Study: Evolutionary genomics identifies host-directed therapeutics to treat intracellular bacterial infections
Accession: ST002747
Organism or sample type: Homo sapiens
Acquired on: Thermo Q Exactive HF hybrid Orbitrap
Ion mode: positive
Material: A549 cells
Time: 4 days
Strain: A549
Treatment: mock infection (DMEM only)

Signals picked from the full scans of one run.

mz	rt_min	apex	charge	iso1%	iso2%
950.8922	10.99	1.7e6	-	-	-
901.2577	10.99	1.4e6	-	-	-
897.8102	10.99	2.0e6	-	-	-
1333.3235	10.99	1.4e6	-	-	-
902.3403	11.00	2.0e6	-	-	-
228.1049	11.00	1.8e6	-	-	-
1319.2355	11.01	8.3e6	1	90	55
1326.2764	11.01	6.8e6	1	91	40
806.7592	11.01	3.9e6	-	-	-
664.4575	11.01	2.0e6	-	-	-
675.6783	11.01	1.5e6	-	-	-
1528.4034	11.01	1.3e6	-	-	-
341.2431	11.01	1.2e6	-	-	-
668.6341	11.01	4.1e6	1	52	-
849.7713	11.01	1.9e6	-	-	-
629.5503	11.01	1.6e6	1	63	-
1300.2637	11.01	1.5e6	-	-	-
1037.9307	11.01	1.0e6	-	-	-
960.8399	11.02	4.7e6	1	73	-
575.5033	11.02	3.2e6	1	44	-
605.5482	11.02	2.9e6	1	39	-
242.1206	11.02	1.0e6	-	-	-
304.1755	11.02	9.7e5	-	-	-
846.7919	11.03	2.7e6	-	-	-
903.3315	11.03	2.0e6	-	-	-
948.8390	11.03	1.2e6	-	-	-
1293.2162	11.04	3.8e6	1	79	48
896.8091	11.04	3.3e6	-	-	-
923.7474	11.04	2.6e6	-	-	-
694.6494	11.04	2.0e6	-	-	-
1345.2470	11.04	1.9e6	1	74	-
980.9012	11.04	1.8e6	1	92	-
968.9007	11.04	1.8e6	-	-	-
898.7343	11.04	1.4e6	-	-	-
631.5658	11.04	1.2e6	-	-	-
1022.9121	11.04	1.1e6	-	-	-
967.8511	11.04	4.8e6	-	-	-
232.2111	11.04	1.9e6	-	-	-
1036.9273	11.04	1.6e6	-	-	-
890.7676	11.04	1.3e6	-	-	-
232.4618	11.04	1.3e6	-	-	-
904.3580	11.04	1.3e6	-	-	-
889.7612	11.04	1.2e6	-	-	-
923.8251	11.05	2.7e6	-	-	-
969.9062	11.06	1.2e6	-	-	-
822.7128	11.06	1.1e6	-	-	-
966.8471	11.07	6.2e6	-	-	-
838.7851	11.07	3.7e6	1	67	23
992.8618	11.07	2.8e6	1	85	-
232.4547	11.07	1.9e6	-	-	-
949.8427	11.07	1.1e6	-	-	-
933.7880	11.07	8.7e6	1	47	-
1056.8949	11.08	3.2e6	-	-	-
949.7607	11.08	1.6e6	-	-	-
870.7937	11.08	9.4e5	-	-	-
922.8235	11.09	4.2e6	-	-	-
509.4928	11.09	3.5e6	-	-	-
986.8543	11.09	2.9e6	1	74	-
872.8067	11.09	3.0e6	-	-	-
232.2038	11.09	2.9e6	2	24	-
1030.8787	11.10	7.1e6	-	-	-
1057.8975	11.10	2.1e6	-	-	-
928.9415	11.10	1.7e6	1	79	-
791.7492	11.11	3.5e6	1	70	-
852.8375	11.11	2.4e6	1	68	-
867.8117	11.11	1.7e6	-	-	-
819.7704	11.11	1.0e6	-	-	-
1024.9266	11.11	7.2e6	-	-	-
866.8529	11.11	1.6e6	1	63	-
510.4966	11.11	1.2e6	-	-	-
224.1757	11.11	1.0e6	-	-	-
591.5353	11.11	9.4e5	-	-	-
1021.9368	11.11	8.7e5	-	-	-
878.8539	11.12	8.7e6	1	75	26
893.8266	11.12	4.3e6	1	17	-
892.8697	11.13	8.2e6	1	65	24
837.8010	11.13	6.0e6	-	-	-
549.4876	11.13	3.2e6	1	53	-
1031.8831	11.14	5.1e6	-	-	-
813.7306	11.14	3.7e6	1	59	21
238.9585	11.14	1.2e6	-	-	-
561.5243	11.14	9.2e6	1	42	-
537.5236	11.14	8.9e6	1	49	-
589.5556	11.14	6.1e6	1	44	-
1025.9305	11.14	5.8e6	-	-	-
817.7643	11.14	5.0e6	1	64	-
959.8036	11.14	5.0e6	-	-	-
873.8093	11.14	2.1e6	-	-	-
238.7151	11.14	9.3e5	-	-	-
869.7568	11.14	8.8e5	-	-	-
1038.9419	11.15	7.8e6	1	90	-
931.8895	11.15	4.1e6	-	-	-
898.8227	11.15	3.3e6	1	56	-
1018.8787	11.15	1.4e6	1	85	-
238.7076	11.15	1.4e6	2	28	-
624.6405	11.15	1.1e6	-	-	-
944.9012	11.16	5.8e6	1	77	-
843.7802	11.16	2.2e6	1	69	-
1083.9142	11.16	1.5e6	-	-	-
976.9146	11.16	1.4e6	-	-	-
